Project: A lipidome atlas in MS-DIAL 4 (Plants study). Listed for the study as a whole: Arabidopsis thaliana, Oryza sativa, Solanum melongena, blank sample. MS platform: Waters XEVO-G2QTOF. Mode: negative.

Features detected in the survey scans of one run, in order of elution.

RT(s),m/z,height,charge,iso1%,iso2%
446,507.516,2.4e4,1,40,9
446,553.522,2.6e3,-,-,-
446,1017.043,9.6e2,1,28,-
446,1016.035,9.0e2,-,-,-
446,195.810,7.9e2,-,-,-
447,543.492,1.3e3,1,37,-
447,197.808,1.2e3,-,-,-
447,575.502,7.4e2,-,-,-
448,554.526,1.0e3,-,-,-
450,611.539,1.0e3,-,-,-
453,669.581,1.4e3,-,-,-
460,180.840,1.1e3,-,-,-
461,522.530,7.1e2,-,-,-
470,937.529,8.1e2,-,-,-
474,561.564,1.9e3,1,45,-
476,535.547,1.4e3,-,-,-
476,665.591,9.5e2,1,51,-
477,748.618,7.3e3,1,56,17
478,639.571,1.3e3,-,-,-
504,144.879,7.5e2,-,-,-
508,180.840,1.2e3,-,-,-
519,176.846,1.2e3,-,-,-
519,197.805,7.9e2,-,-,-
530,791.497,8.0e2,-,-,-
530,180.840,1.4e3,-,-,-
530,721.653,8.8e2,-,-,-
531,937.537,2.3e3,1,82,49
534,938.540,8.2e2,-,-,-
545,231.933,7.2e2,-,-,-
562,180.840,1.2e3,-,-,-
593,180.840,1.3e3,-,-,-
594,180.842,1.0e3,-,-,-
595,231.931,7.1e2,-,-,-
604,144.881,7.0e2,-,-,-
620,180.842,1.2e3,-,-,-
645,180.841,1.0e3,-,-,-
647,879.865,8.7e2,-,-,-
652,180.840,1.4e3,-,-,-
671,180.838,9.4e2,-,-,-
674,180.841,1.3e3,-,-,-
677,907.888,8.1e2,-,-,-
679,180.841,1.3e3,-,-,-
690,124.051,7.3e2,-,-,-
706,180.839,1.2e3,-,-,-
738,146.965,7.3e2,-,-,-
755,106.041,7.1e2,-,-,-
768,146.966,7.2e2,-,-,-
776,231.931,9.9e2,-,-,-
782,174.956,1.2e3,-,-,-
790,160.840,7.6e2,-,-,-
793,180.840,1.6e3,-,-,-
795,187.863,7.4e2,-,-,-
799,206.971,8.2e2,-,-,-
801,187.860,7.0e2,-,-,-
807,206.972,7.2e2,-,-,-
808,219.846,7.4e2,-,-,-
809,210.951,7.3e2,-,-,-
810,187.861,9.8e2,-,-,-
812,178.979,7.7e2,-,-,-
813,160.843,7.7e2,-,-,-
816,256.955,9.7e2,-,-,-
821,219.847,7.7e2,-,-,-
823,187.860,7.3e2,-,-,-
827,210.951,7.4e2,-,-,-
828,219.846,9.3e2,-,-,-
833,219.847,8.8e2,-,-,-
835,256.956,7.3e2,-,-,-
838,206.972,7.5e2,-,-,-
840,178.978,7.6e2,-,-,-
843,219.844,7.4e2,-,-,-
846,219.844,1.1e3,1,21,59
851,210.949,7.4e2,-,-,-
855,206.974,9.1e2,-,-,-
856,256.955,7.4e2,-,-,-
857,221.843,7.9e2,-,-,-
861,187.862,7.6e2,-,-,-
866,206.975,7.5e2,-,-,-
868,219.844,8.8e2,-,-,-
